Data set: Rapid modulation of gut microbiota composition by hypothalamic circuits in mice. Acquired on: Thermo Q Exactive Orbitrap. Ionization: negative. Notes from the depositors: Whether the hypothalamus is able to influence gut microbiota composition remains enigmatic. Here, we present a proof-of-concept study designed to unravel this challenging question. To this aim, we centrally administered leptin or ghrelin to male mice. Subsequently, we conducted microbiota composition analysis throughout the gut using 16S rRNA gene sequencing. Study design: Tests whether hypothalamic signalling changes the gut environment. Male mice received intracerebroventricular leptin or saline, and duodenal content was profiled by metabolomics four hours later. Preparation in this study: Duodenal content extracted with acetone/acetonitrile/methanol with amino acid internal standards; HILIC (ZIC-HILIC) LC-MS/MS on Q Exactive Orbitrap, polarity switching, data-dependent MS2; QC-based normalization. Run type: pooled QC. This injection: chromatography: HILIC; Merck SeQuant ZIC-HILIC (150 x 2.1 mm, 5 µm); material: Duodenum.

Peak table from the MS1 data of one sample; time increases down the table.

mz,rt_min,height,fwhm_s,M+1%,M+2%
328.188,2.87,7.0e5,16,19,-
215.104,2.87,6.6e5,13,-,-
261.007,2.87,6.1e5,16,-,-
443.192,2.87,4.1e5,13,-,-
320.117,2.87,3.0e5,16,-,-
336.149,2.87,2.7e5,16,-,-
276.055,2.87,2.0e5,23,-,-
254.015,2.87,1.7e5,16,-,-
287.008,2.87,1.6e5,16,-,-
162.840,2.87,1.5e5,29,-,-
429.177,2.87,1.3e5,29,-,-
208.046,2.87,1.2e5,13,-,-
183.005,2.87,1.2e5,48,-,-
335.024,2.87,1.1e5,13,-,-
487.237,2.87,9.5e4,13,-,-
154.016,2.87,6.6e4,13,-,-
322.133,2.87,5.8e4,16,-,-
288.019,2.87,4.6e4,13,-,-
228.903,2.87,3.9e4,26,-,-
146.037,2.87,3.4e4,26,-,-
233.103,2.87,2.9e4,16,-,-
401.182,2.93,2.0e5,16,-,-
210.057,2.93,1.9e5,13,-,-
166.048,2.93,1.9e5,13,-,-
509.275,2.93,1.8e5,26,-,-
146.047,2.93,1.4e5,19,-,-
405.213,2.93,1.4e5,13,-,-
348.047,2.93,1.2e5,16,-,-
123.021,2.93,2.7e4,13,-,-
91.001,2.98,5.8e5,62,-,-
278.107,2.98,4.9e5,19,-,-
294.094,2.98,2.6e5,10,-,-
182.998,2.98,2.5e5,45,-,-
165.024,2.98,2.4e5,19,15,-
267.075,2.98,1.6e5,13,-,-
273.109,2.98,1.6e5,13,-,-
390.123,2.98,1.3e5,19,-,-
755.528,2.98,6.0e4,13,-,-
162.057,3.04,6.3e5,13,-,-
719.324,3.04,3.8e5,13,-,-
343.082,3.04,3.5e5,13,-,-
193.036,3.04,2.6e5,13,-,-
133.993,3.04,2.4e5,13,-,-
197.991,3.04,1.8e5,13,-,-
441.176,3.04,8.4e4,16,-,-
219.992,3.04,6.4e4,13,-,-
90.992,3.04,4.7e4,71,-,-
168.990,3.04,3.0e4,26,-,-
359.011,3.09,5.2e5,13,-,-
136.992,3.09,8.5e4,29,-,-
172.911,3.14,8.1e5,19,-,-
316.739,3.14,4.8e5,13,-,-
318.737,3.14,2.2e5,13,-,-
318.932,3.14,1.6e5,13,-,-
433.208,3.14,7.9e4,19,-,-
479.192,3.14,6.4e4,32,-,-
485.221,3.14,5.9e4,19,-,-
91.014,3.14,4.5e4,45,-,-
261.007,3.25,5.6e5,13,-,-
91.990,3.25,2.1e5,22,-,-
305.081,3.25,9.3e4,16,-,-
223.065,3.30,9.1e5,13,-,-
246.992,3.30,8.9e5,13,-,-
320.117,3.30,8.7e5,10,-,-
245.012,3.30,8.6e5,13,-,-
378.159,3.30,3.5e5,16,-,-
128.321,3.30,2.4e5,10,-,-
334.133,3.30,1.9e5,16,-,-
308.117,3.30,1.8e5,13,-,-
220.963,3.30,1.4e5,16,-,-
294.102,3.30,1.2e5,26,-,-
135.896,3.30,8.6e4,32,-,-
362.973,3.30,7.5e4,52,-,-
79.954,3.30,6.5e4,26,-,-
271.903,3.30,6.1e4,16,-,-
140.982,3.30,5.1e4,36,-,-
91.014,3.30,4.7e4,84,-,-
296.981,3.36,8.4e5,16,-,-
247.003,3.36,7.3e5,13,-,-
527.267,3.36,5.9e5,10,-,-
218.966,3.36,3.8e5,16,-,-
124.576,3.36,3.8e5,13,-,-
364.180,3.36,3.3e5,10,-,-
133.015,3.36,3.3e5,16,-,-
554.317,3.36,3.3e5,13,-,-
136.893,3.36,3.2e5,16,-,-
130.931,3.36,3.1e5,19,-,-
120.998,3.36,2.7e5,10,-,-
339.054,3.36,2.7e5,10,-,-
508.328,3.36,2.6e5,13,-,-
318.102,3.36,2.3e5,10,-,-
133.052,3.36,2.2e5,23,-,-
137.968,3.36,2.0e5,26,-,-
362.164,3.36,1.9e5,13,-,-
221.013,3.36,1.8e5,13,-,-
225.044,3.36,1.8e5,16,-,-
404.175,3.36,1.8e5,10,-,-
556.332,3.36,1.8e5,13,-,-
445.208,3.36,1.7e5,10,-,-
529.284,3.36,1.7e5,46,-,-
